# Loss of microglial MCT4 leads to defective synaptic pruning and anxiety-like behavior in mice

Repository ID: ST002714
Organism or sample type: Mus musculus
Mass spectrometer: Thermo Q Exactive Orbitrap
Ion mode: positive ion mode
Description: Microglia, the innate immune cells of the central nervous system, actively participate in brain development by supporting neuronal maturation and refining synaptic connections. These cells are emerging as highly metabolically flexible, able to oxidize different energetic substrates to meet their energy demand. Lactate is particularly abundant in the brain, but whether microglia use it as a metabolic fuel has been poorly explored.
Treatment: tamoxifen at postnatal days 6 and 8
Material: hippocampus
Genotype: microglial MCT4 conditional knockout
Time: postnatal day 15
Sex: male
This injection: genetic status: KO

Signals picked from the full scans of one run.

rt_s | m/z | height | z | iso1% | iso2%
228 | 211.011 | 2.4e5 | - | - | -
228 | 82.537 | 2.3e5 | - | - | -
228 | 334.910 | 2.3e5 | - | - | -
228 | 460.873 | 2.2e5 | - | - | -
228 | 385.754 | 2.2e5 | - | - | -
228 | 130.038 | 2.0e5 | - | - | -
228 | 211.004 | 2.0e5 | - | - | -
228 | 401.727 | 1.9e5 | - | - | -
228 | 213.142 | 1.4e5 | - | - | -
228 | 103.532 | 2.2e5 | - | - | -
228 | 90.005 | 4.5e5 | - | - | -
228 | 422.762 | 3.0e5 | - | - | -
228 | 421.266 | 2.3e5 | - | - | -
228 | 401.246 | 2.3e5 | - | - | -
229 | 115.016 | 6.2e5 | - | - | -
229 | 70.013 | 4.5e5 | - | - | -
229 | 160.984 | 3.7e5 | - | - | -
229 | 341.924 | 3.5e5 | - | - | -
229 | 104.532 | 3.4e5 | - | - | -
229 | 83.517 | 3.2e5 | - | - | -
229 | 73.532 | 3.1e5 | - | - | -
229 | 732.553 | 2.8e5 | - | - | -
229 | 89.011 | 2.7e5 | - | - | -
229 | 411.264 | 2.5e5 | - | - | -
229 | 126.005 | 2.3e5 | - | - | -
229 | 125.045 | 2.3e5 | - | - | -
229 | 336.909 | 1.8e5 | - | - | -
229 | 175.492 | 7.5e5 | - | - | -
229 | 83.058 | 5.8e5 | - | - | -
229 | 94.546 | 4.1e5 | - | - | -
229 | 67.996 | 3.6e5 | - | - | -
229 | 89.003 | 3.2e5 | - | - | -
229 | 123.551 | 2.6e5 | - | - | -
229 | 225.454 | 2.0e5 | - | - | -
229 | 154.980 | 5.2e5 | - | - | -
229 | 116.015 | 3.7e5 | - | - | -
229 | 200.013 | 3.7e5 | - | - | -
229 | 193.504 | 3.6e5 | - | - | -
229 | 155.001 | 3.5e5 | - | - | -
229 | 190.979 | 3.4e5 | - | - | -
229 | 122.552 | 3.3e5 | - | - | -
229 | 99.011 | 3.1e5 | - | - | -
229 | 161.495 | 2.8e5 | - | - | -
229 | 421.771 | 2.8e5 | - | - | -
229 | 148.061 | 2.3e5 | - | - | -
229 | 170.981 | 2.2e5 | - | - | -
229 | 296.971 | 2.1e5 | - | - | -
229 | 150.988 | 2.1e5 | - | - | -
229 | 103.034 | 2.1e5 | - | - | -
229 | 291.647 | 2.0e5 | - | - | -
229 | 192.977 | 1.9e5 | - | - | -
229 | 133.972 | 1.7e5 | - | - | -
229 | 159.990 | 9.9e4 | - | - | -
230 | 299.633 | 4.1e5 | 2 | 55 | -
230 | 189.490 | 3.2e5 | - | - | -
230 | 168.999 | 3.1e5 | - | - | -
230 | 394.242 | 2.9e5 | - | - | -
230 | 69.495 | 2.4e5 | - | - | -
230 | 288.641 | 2.3e5 | - | - | -
230 | 237.020 | 2.2e5 | - | - | -
230 | 125.530 | 2.2e5 | - | - | -
230 | 320.884 | 6.2e5 | 1 | 26 | -
230 | 72.937 | 5.4e5 | - | - | -
230 | 124.956 | 4.7e5 | - | - | -
230 | 419.751 | 2.4e5 | - | - | -
230 | 316.891 | 2.4e5 | - | - | -
230 | 137.038 | 2.2e5 | - | - | -
230 | 131.024 | 1.9e5 | - | - | -
230 | 277.860 | 1.8e5 | - | - | -
230 | 304.911 | 1.8e5 | - | - | -
230 | 108.524 | 1.5e5 | - | - | -
230 | 395.796 | 9.5e4 | - | - | -
230 | 197.014 | 1.6e5 | - | - | -
230 | 186.987 | 1.4e5 | - | - | -
230 | 199.976 | 1.1e5 | - | - | -
231 | 181.048 | 2.7e5 | - | - | -
231 | 81.045 | 2.6e5 | - | - | -
231 | 319.889 | 1.8e5 | - | - | -
231 | 198.011 | 1.7e5 | - | - | -
231 | 310.855 | 1.1e5 | - | - | -
231 | 165.983 | 6.2e5 | - | - | -
231 | 140.951 | 6.0e5 | 1 | 15 | -
231 | 166.991 | 5.9e5 | - | - | -
231 | 150.996 | 5.7e5 | - | - | -
231 | 170.961 | 4.9e5 | - | - | -
231 | 102.030 | 3.7e5 | - | - | -
231 | 133.993 | 3.5e5 | - | - | -
231 | 192.022 | 3.1e5 | - | - | -
231 | 217.979 | 2.7e5 | - | - | -
231 | 308.858 | 2.7e5 | - | - | -
231 | 139.012 | 2.2e5 | - | - | -
231 | 113.959 | 2.1e5 | - | - | -
231 | 224.988 | 2.0e5 | - | - | -
231 | 103.532 | 1.8e5 | - | - | -
231 | 221.994 | 1.6e5 | - | - | -
231 | 544.340 | 1.5e5 | - | - | -
231 | 156.984 | 1.4e5 | - | - | -
231 | 129.525 | 1.4e5 | - | - | -
231 | 173.957 | 1.4e5 | - | - | -
231 | 80.050 | 1.2e5 | - | - | -
231 | 125.045 | 1.2e5 | - | - | -
231 | 124.041 | 1.1e5 | - | - | -
231 | 115.964 | 6.0e5 | - | - | -
231 | 302.914 | 5.7e5 | - | - | -
231 | 247.943 | 4.7e5 | - | - | -
231 | 211.988 | 4.6e5 | - | - | -
231 | 131.930 | 4.5e5 | - | - | -
231 | 311.633 | 3.0e5 | - | - | -
231 | 133.927 | 1.8e5 | - | - | -
231 | 182.974 | 1.7e5 | - | - | -
231 | 179.991 | 1.5e5 | - | - | -
231 | 109.516 | 1.5e5 | - | - | -
231 | 176.953 | 1.4e5 | - | - | -
231 | 166.004 | 1.4e5 | - | - | -
231 | 92.504 | 1.4e5 | - | - | -
231 | 212.032 | 1.0e5 | - | - | -
232 | 119.014 | 3.0e5 | - | - | -
232 | 110.003 | 1.5e5 | - | - | -
232 | 218.979 | 1.1e5 | - | - | -
232 | 113.960 | 2.1e5 | - | - | -
232 | 122.543 | 2.0e5 | - | - | -
232 | 354.932 | 1.9e5 | - | - | -
232 | 82.022 | 5.4e5 | - | - | -
232 | 95.060 | 1.9e5 | - | - | -
232 | 110.033 | 1.6e5 | - | - | -
232 | 169.017 | 9.7e4 | - | - | -
232 | 130.050 | 8.4e4 | - | - | -
233 | 143.959 | 1.0e5 | - | - | -
233 | 122.552 | 1.5e5 | - | - | -
233 | 247.166 | 1.1e5 | - | - | -
233 | 97.076 | 1.1e5 | - | - | -
233 | 159.990 | 7.5e4 | - | - | -
233 | 91.007 | 3.0e5 | - | - | -
233 | 196.994 | 1.6e5 | - | - | -
233 | 200.033 | 1.4e5 | - | - | -
233 | 282.131 | 1.1e5 | - | - | -
233 | 114.091 | 9.0e4 | - | - | -
233 | 255.944 | 7.1e4 | - | - | -
234 | 96.961 | 3.6e5 | - | - | -
234 | 113.959 | 1.5e5 | - | - | -
234 | 154.967 | 1.3e5 | - | - | -
234 | 72.937 | 4.4e5 | - | - | -
234 | 151.006 | 4.1e5 | - | - | -
234 | 778.555 | 3.0e5 | - | - | -
234 | 468.308 | 1.2e5 | - | - | -
234 | 69.994 | 1.2e5 | - | - | -
234 | 134.045 | 1.0e5 | - | - | -
234 | 80.948 | 9.2e4 | - | - | -
234 | 155.005 | 7.7e4 | - | - | -
235 | 193.989 | 1.9e5 | - | - | -
235 | 85.067 | 1.4e5 | - | - | -
235 | 150.506 | 8.0e4 | - | - | -
235 | 86.060 | 8.0e4 | - | - | -
236 | 112.520 | 5.1e5 | - | - | -
236 | 182.977 | 2.5e5 | - | - | -
237 | 116.107 | 1.0e5 | - | - | -
237 | 131.024 | 9.2e4 | - | - | -
237 | 145.035 | 5.1e5 | - | - | -
237 | 91.505 | 3.8e5 | - | - | -
237 | 194.118 | 2.0e5 | - | - | -
237 | 142.027 | 1.2e5 | - | - | -
237 | 207.502 | 9.9e4 | - | - | -
237 | 97.076 | 9.0e4 | - | - | -
237 | 230.962 | 8.5e4 | - | - | -
237 | 109.516 | 7.4e4 | - | - | -
238 | 72.937 | 3.4e5 | - | - | -
238 | 113.960 | 1.6e5 | - | - | -
238 | 339.904 | 1.2e5 | - | - | -
238 | 165.994 | 1.1e5 | - | - | -
238 | 167.006 | 9.9e4 | - | - | -
238 | 169.009 | 8.3e4 | - | - | -
238 | 136.062 | 8.2e4 | - | - | -
238 | 120.026 | 8.1e4 | - | - | -
238 | 188.979 | 8.1e4 | - | - | -
238 | 91.505 | 3.8e5 | - | - | -
238 | 212.012 | 3.3e5 | - | - | -
238 | 172.038 | 1.1e5 | - | - | -
238 | 98.509 | 1.0e5 | - | - | -
238 | 69.994 | 9.2e4 | - | - | -
238 | 85.067 | 9.1e4 | - | - | -
238 | 194.975 | 8.4e4 | - | - | -
238 | 82.022 | 4.0e5 | - | - | -
238 | 80.050 | 1.0e5 | - | - | -
238 | 169.997 | 9.4e4 | - | - | -
239 | 130.492 | 1.8e5 | - | - | -
239 | 294.000 | 1.5e5 | - | - | -
239 | 156.508 | 1.4e5 | - | - | -
239 | 103.034 | 1.2e5 | - | - | -
239 | 155.003 | 1.1e5 | - | - | -
239 | 124.041 | 6.5e4 | - | - | -
239 | 142.986 | 5.9e4 | - | - | -
240 | 154.984 | 6.6e5 | - | - | -
240 | 275.960 | 1.8e5 | - | - | -
240 | 159.006 | 1.1e5 | - | - | -
240 | 247.965 | 8.9e4 | - | - | -
240 | 99.987 | 8.4e4 | - | - | -
240 | 141.994 | 7.9e4 | - | - | -
240 | 144.043 | 2.0e5 | - | - | -
240 | 162.984 | 7.9e4 | - | - | -
240 | 176.996 | 5.7e4 | - | - | -
